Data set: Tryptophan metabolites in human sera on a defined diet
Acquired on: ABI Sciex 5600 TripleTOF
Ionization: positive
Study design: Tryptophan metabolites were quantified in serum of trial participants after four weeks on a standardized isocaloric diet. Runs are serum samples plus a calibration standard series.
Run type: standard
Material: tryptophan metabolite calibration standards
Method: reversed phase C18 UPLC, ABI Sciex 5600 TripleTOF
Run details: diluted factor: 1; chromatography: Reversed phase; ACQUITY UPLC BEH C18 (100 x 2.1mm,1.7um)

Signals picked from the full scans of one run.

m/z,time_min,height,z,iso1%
91.062,12.77,1.7e2,-,-
178.177,12.77,1.2e2,-,-
171.168,12.77,1.2e2,-,-
161.115,12.77,1.2e2,-,-
125.998,12.77,1.1e2,-,-
301.180,12.77,1.1e2,-,-
198.098,12.77,7.9e1,-,-
321.243,12.80,2.4e2,-,-
129.066,12.80,2.4e2,-,-
156.982,12.80,2.2e2,-,-
249.143,12.80,2.2e2,-,-
265.137,12.80,2.1e2,-,-
193.106,12.80,2.1e2,-,-
355.160,12.80,2.1e2,-,-
371.365,12.80,2.0e2,-,-
352.358,12.80,2.0e2,-,-
351.224,12.80,2.0e2,-,-
385.235,12.80,1.9e2,-,-
99.958,12.80,1.9e2,-,-
123.093,12.80,1.8e2,-,-
123.065,12.80,1.8e2,-,-
175.167,12.80,1.7e2,-,-
113.071,12.80,1.6e2,-,-
113.045,12.80,1.6e2,-,-
341.204,12.80,1.6e2,-,-
84.051,12.80,1.5e2,-,-
353.240,12.80,1.5e2,-,-
350.300,12.80,1.5e2,-,-
307.225,12.80,1.5e2,-,-
267.154,12.80,1.4e2,-,-
105.963,12.80,1.3e2,-,-
267.227,12.80,1.3e2,-,-
186.243,12.80,1.2e2,-,-
110.070,12.80,1.2e2,-,-
109.092,12.80,1.2e2,-,-
100.084,12.80,1.2e2,-,-
111.055,12.80,1.1e2,-,-
81.076,12.80,1.1e2,-,-
241.177,12.80,1.1e2,-,-
140.107,12.80,1.0e2,-,-
233.109,12.80,1.0e2,-,-
91.018,12.80,6.7e1,-,-
296.257,12.84,1.5e2,-,-
259.197,12.88,1.9e2,-,-
235.124,12.88,1.8e2,-,-
139.091,12.88,1.7e2,-,-
125.106,12.92,1.7e2,-,-
125.976,12.92,1.5e2,-,-
237.139,12.92,1.5e2,-,-
138.142,12.92,1.3e2,-,-
127.975,12.92,1.3e2,-,-
271.151,12.92,1.1e2,-,-
325.203,12.92,8.5e1,-,-
109.074,12.92,7.9e1,-,-
75.951,12.92,5.9e1,-,-
297.169,12.96,2.3e2,-,-
151.127,12.96,2.0e2,-,-
415.323,12.96,2.0e2,-,-
215.150,12.96,1.9e2,-,-
141.997,12.96,1.7e2,-,-
200.098,12.96,1.6e2,-,-
218.135,12.96,1.4e2,-,-
170.114,12.96,1.3e2,-,-
197.138,12.96,1.2e2,-,-
153.073,12.96,1.2e2,-,-
127.089,12.96,1.1e2,-,-
127.051,12.96,1.1e2,-,-
409.271,12.96,1.1e2,-,-
179.091,12.96,1.1e2,-,-
313.274,12.96,9.5e1,-,-
116.154,12.96,8.1e1,-,-
311.261,12.96,7.6e1,-,-
269.209,13.00,2.4e2,-,-
393.266,13.00,1.7e2,-,-
277.177,13.00,1.3e2,-,-
255.153,13.00,9.3e1,-,-
265.173,13.00,8.8e1,-,-
307.192,13.03,2.4e2,-,-
222.176,13.03,1.9e2,-,-
251.194,13.03,1.9e2,-,-
248.136,13.03,1.8e2,-,-
268.138,13.03,1.6e2,-,-
185.007,13.03,1.2e2,-,-
331.253,13.03,1.2e2,-,-
227.192,13.03,1.1e2,-,-
129.081,13.03,1.0e2,-,-
183.123,13.07,2.4e2,-,-
295.225,13.07,2.2e2,-,-
191.201,13.07,1.8e2,-,-
235.159,13.07,1.8e2,-,-
107.095,13.07,1.7e2,-,-
265.142,13.07,1.6e2,-,-
171.163,13.07,9.8e1,-,-
239.156,13.07,9.6e1,-,-
327.293,13.07,7.7e1,-,-
153.143,13.11,1.6e2,-,-
241.207,13.11,1.2e2,-,-
227.227,13.15,2.0e2,-,-
199.118,13.19,2.4e2,-,-
283.210,13.19,1.8e2,-,-
209.177,13.19,1.5e2,-,-
198.100,13.19,1.3e2,-,-
121.041,13.19,1.2e2,-,-
147.130,13.19,1.0e2,-,-
177.110,13.19,8.2e1,-,-
144.080,13.19,8.2e1,-,-
171.118,13.23,2.4e2,-,-
313.184,13.23,2.3e2,-,-
309.244,13.23,2.2e2,-,-
199.191,13.23,2.0e2,-,-
70.996,13.23,1.9e2,-,-
109.110,13.23,1.7e2,-,-
335.262,13.23,1.7e2,-,-
95.057,13.23,1.6e2,-,-
245.107,13.23,1.4e2,-,-
85.001,13.23,1.3e2,-,-
177.129,13.23,1.2e2,-,-
53.847,13.23,1.1e2,-,-
139.053,13.23,1.1e2,-,-
204.162,13.23,1.0e2,-,-
185.108,13.23,9.9e1,-,-
169.141,13.23,9.2e1,-,-
97.073,13.23,9.2e1,-,-
123.128,13.23,8.9e1,-,-
205.182,13.23,7.7e1,-,-
213.209,13.23,7.3e1,-,-
221.214,13.23,6.9e1,-,-
151.092,13.23,6.6e1,-,-
86.066,13.23,6.3e1,-,-
57.056,13.23,6.1e1,-,-
80.948,13.23,6.1e1,-,-
185.006,13.26,2.4e2,-,-
271.219,13.26,2.2e2,-,-
91.513,13.26,2.2e2,-,-
135.130,13.26,2.0e2,-,-
350.299,13.26,2.0e2,-,-
138.993,13.26,1.9e2,-,-
181.106,13.26,1.8e2,-,-
166.009,13.26,1.8e2,-,-
141.010,13.26,1.7e2,-,-
249.141,13.26,1.7e2,-,-
92.044,13.26,1.7e2,-,-
225.210,13.26,1.7e2,-,-
174.097,13.26,1.6e2,-,-
277.249,13.26,1.5e2,-,-
158.097,13.26,1.4e2,-,-
437.404,13.26,1.3e2,-,-
235.233,13.26,1.3e2,-,-
168.005,13.26,1.3e2,-,-
95.093,13.26,1.3e2,-,-
140.108,13.26,1.1e2,-,-
105.079,13.26,1.0e2,-,-
161.116,13.26,9.9e1,-,-
178.180,13.26,9.8e1,-,-
137.129,13.26,9.7e1,-,-
109.075,13.26,8.9e1,-,-
87.943,13.26,8.6e1,-,-
61.044,13.30,2.2e2,-,-
307.227,13.30,2.1e2,-,-
123.067,13.30,1.9e2,-,-
393.350,13.30,1.6e2,-,-
384.365,13.30,1.1e2,-,-
233.180,13.30,1.0e2,-,-
74.065,13.30,1.0e2,-,-
56.015,13.30,8.6e1,-,-
51.013,13.30,8.0e1,-,-
139.089,13.30,7.2e1,-,-
57.938,13.30,6.9e1,-,-
289.215,13.30,6.5e1,-,-
83.056,13.30,5.1e1,-,-
248.101,13.42,1.1e2,-,-
209.101,13.42,7.9e1,-,-
277.174,13.49,2.1e2,-,-
383.355,13.49,2.0e2,-,-
323.189,13.49,1.9e2,-,-
337.149,13.49,1.9e2,-,-
338.387,13.49,1.6e2,-,-
367.219,13.49,1.5e2,-,-
351.296,13.49,1.2e2,-,-
321.243,13.49,1.1e2,-,-
365.185,13.49,1.1e2,-,-
225.212,13.49,1.1e2,-,-
255.189,13.49,8.6e1,-,-
355.114,13.49,7.4e1,-,-
93.077,13.49,6.7e1,-,-
112.061,13.49,6.1e1,-,-
205.083,13.49,5.7e1,-,-
371.367,13.53,1.1e2,-,-
177.075,13.53,1.1e2,-,-
325.239,13.53,9.2e1,-,-
186.243,13.53,5.9e1,-,-
271.148,13.57,1.6e2,-,-
325.205,13.57,1.4e2,-,-
204.159,13.57,1.2e2,-,-
213.175,13.57,6.7e1,-,-
293.173,13.61,1.1e2,-,-
132.079,13.61,8.8e1,-,-
365.241,13.61,7.7e1,-,-
317.248,13.65,2.2e2,-,-
224.096,13.65,1.4e2,-,-
